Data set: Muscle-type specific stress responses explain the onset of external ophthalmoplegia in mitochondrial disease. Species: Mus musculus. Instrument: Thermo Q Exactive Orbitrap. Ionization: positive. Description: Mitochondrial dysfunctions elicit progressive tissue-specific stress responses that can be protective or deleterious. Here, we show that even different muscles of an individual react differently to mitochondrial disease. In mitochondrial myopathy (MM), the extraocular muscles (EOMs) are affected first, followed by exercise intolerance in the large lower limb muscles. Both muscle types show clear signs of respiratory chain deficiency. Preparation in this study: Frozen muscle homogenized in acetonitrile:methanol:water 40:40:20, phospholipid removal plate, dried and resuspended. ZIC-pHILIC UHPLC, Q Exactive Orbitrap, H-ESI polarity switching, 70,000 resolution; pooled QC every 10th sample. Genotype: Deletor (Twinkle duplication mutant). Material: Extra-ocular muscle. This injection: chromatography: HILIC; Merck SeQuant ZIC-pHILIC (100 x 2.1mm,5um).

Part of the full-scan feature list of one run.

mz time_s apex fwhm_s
233.138 541 1.0e5 12
247.140 541 9.7e4 8
243.109 542 7.1e5 14
118.083 542 4.2e5 12
212.106 542 2.4e5 19
116.118 542 1.4e5 20
168.033 543 3.9e5 47
176.128 543 3.7e5 13
217.107 543 3.6e5 59
483.103 543 2.9e5 9
199.097 543 2.9e5 14
70.065 543 2.5e5 11
187.108 543 2.2e5 8
216.123 543 1.4e5 18
176.092 543 1.3e5 20
168.066 543 1.0e5 33
230.114 543 1.0e5 19
354.079 544 6.2e5 9
786.164 544 4.8e5 12
430.157 544 3.7e5 12
282.146 544 3.2e5 11
344.127 544 2.9e5 9
248.059 544 1.7e5 23
327.194 544 1.2e5 29
272.134 546 1.4e5 12
181.086 546 1.2e5 23
254.139 546 1.1e5 39
464.169 546 1.1e5 21
262.165 546 1.1e5 21
260.197 546 9.5e4 14
133.061 547 1.1e6 16
288.203 547 1.9e5 21
59.073 547 1.6e5 5
277.089 547 1.0e5 12
81.070 547 1.0e5 22
257.153 547 9.9e4 9
115.050 548 4.0e5 18
166.072 548 3.8e5 14
240.109 548 3.5e5 14
218.102 548 2.8e5 9
116.140 548 2.7e5 19
116.116 548 1.7e5 11
372.186 548 9.0e4 9
118.111 549 3.4e5 18
116.139 549 2.6e5 12
215.139 549 2.3e5 14
171.090 549 1.2e5 13
116.112 550 9.2e5 9
116.114 550 2.3e5 8
290.160 550 1.5e5 11
116.120 550 1.3e5 26
214.082 550 1.0e5 16
234.108 550 9.1e4 7
116.111 551 1.0e6 19
116.114 551 3.4e5 13
116.094 551 2.1e5 16
116.123 551 1.5e5 14
116.036 553 1.9e5 18
111.092 553 9.7e4 27
588.110 554 4.4e5 12
116.143 554 1.4e5 16
116.241 554 9.2e4 13
161.100 555 8.1e5 14
116.063 555 5.7e5 6
117.104 555 5.2e5 21
115.070 555 1.0e5 34
131.082 556 2.7e5 11
104.107 556 2.0e5 17
152.071 556 1.5e5 26
115.123 556 1.1e5 19
60.058 557 3.4e5 28
117.113 557 1.4e5 21
267.137 560 1.6e6 12
183.043 560 1.6e6 9
231.170 560 1.2e6 10
194.118 560 1.0e6 8
117.068 560 1.0e6 13
139.018 560 7.2e5 53
163.133 560 6.7e5 106
150.113 560 5.6e5 100
136.022 560 5.5e5 75
176.139 560 4.9e5 14
123.040 560 4.9e5 33
203.184 560 3.9e5 8
153.041 560 3.2e5 15
254.080 560 3.1e5 19
138.066 560 3.1e5 60
274.201 560 2.8e5 14
285.083 560 2.7e5 12
177.098 560 2.6e5 9
309.148 560 2.6e5 16
222.149 560 2.5e5 12
400.146 560 2.1e5 13
354.202 560 2.1e5 17
164.067 560 2.1e5 39
97.991 560 2.1e5 37
212.105 560 2.0e5 10
156.102 560 2.0e5 13
196.080 560 1.9e5 5
284.135 560 1.9e5 6
